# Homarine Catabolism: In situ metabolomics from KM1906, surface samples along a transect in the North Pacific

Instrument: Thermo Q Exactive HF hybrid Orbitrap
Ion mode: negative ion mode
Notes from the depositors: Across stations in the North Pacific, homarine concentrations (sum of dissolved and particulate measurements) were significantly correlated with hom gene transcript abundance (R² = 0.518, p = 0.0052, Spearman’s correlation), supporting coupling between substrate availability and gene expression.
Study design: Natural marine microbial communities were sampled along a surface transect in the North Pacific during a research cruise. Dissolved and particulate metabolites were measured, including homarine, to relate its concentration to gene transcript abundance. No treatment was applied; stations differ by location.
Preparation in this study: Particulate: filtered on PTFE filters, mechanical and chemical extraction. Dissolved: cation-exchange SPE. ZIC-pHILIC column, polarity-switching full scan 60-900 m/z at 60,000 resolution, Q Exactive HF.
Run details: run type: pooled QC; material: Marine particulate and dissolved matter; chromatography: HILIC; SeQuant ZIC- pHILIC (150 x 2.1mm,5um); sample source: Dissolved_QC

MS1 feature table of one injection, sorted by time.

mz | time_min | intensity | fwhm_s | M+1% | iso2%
122.035 | 16.47 | 2.1e5 | 5 | - | -
152.046 | 16.47 | 7.7e4 | 9 | - | -
121.044 | 16.49 | 4.5e4 | 7 | - | -
87.019 | 16.49 | 3.8e4 | 7 | - | -
192.911 | 16.51 | 1.1e5 | 93 | - | -
310.903 | 16.51 | 6.3e4 | 30 | - | -
71.013 | 16.52 | 6.5e4 | 67 | - | -
160.062 | 16.52 | 5.6e4 | 16 | - | -
193.073 | 16.52 | 5.2e4 | 17 | - | -
114.933 | 16.54 | 1.4e5 | 59 | - | -
135.031 | 16.54 | 5.7e4 | 7 | - | -
196.910 | 16.54 | 3.9e4 | 9 | - | -
61.009 | 16.56 | 8.4e4 | 32 | - | -
157.011 | 16.56 | 7.7e4 | 20 | - | -
172.062 | 16.56 | 6.9e4 | 20 | - | -
127.050 | 16.56 | 6.8e4 | 22 | - | -
74.993 | 16.56 | 6.6e4 | 37 | - | -
92.050 | 16.57 | 2.1e5 | 159 | - | -
212.133 | 16.57 | 1.1e5 | 66 | - | -
93.019 | 16.57 | 9.0e4 | 28 | - | -
112.998 | 16.57 | 6.9e4 | 37 | - | -
158.016 | 16.57 | 4.5e4 | 8 | - | -
96.056 | 16.59 | 8.9e4 | 13 | - | -
138.030 | 16.59 | 7.2e4 | 26 | - | -
256.237 | 16.59 | 6.5e4 | 11 | - | -
359.881 | 16.59 | 6.0e4 | 34 | - | -
159.011 | 16.59 | 4.6e4 | 10 | - | -
297.918 | 16.60 | 9.9e4 | 83 | - | -
235.122 | 16.60 | 5.3e4 | 7 | - | -
165.041 | 16.60 | 4.4e4 | 7 | - | -
61.011 | 16.60 | 4.2e4 | 14 | - | -
61.115 | 16.62 | 1.9e5 | 28 | - | -
211.280 | 16.62 | 1.1e5 | 36 | - | -
227.299 | 16.62 | 8.9e4 | 73 | - | -
146.024 | 16.62 | 6.9e4 | 17 | - | -
72.992 | 16.62 | 5.2e4 | 11 | - | -
133.040 | 16.63 | 8.1e4 | 10 | - | -
146.097 | 16.63 | 5.9e4 | 33 | - | -
130.040 | 16.65 | 3.2e5 | 11 | - | -
105.045 | 16.65 | 3.0e5 | 5 | - | -
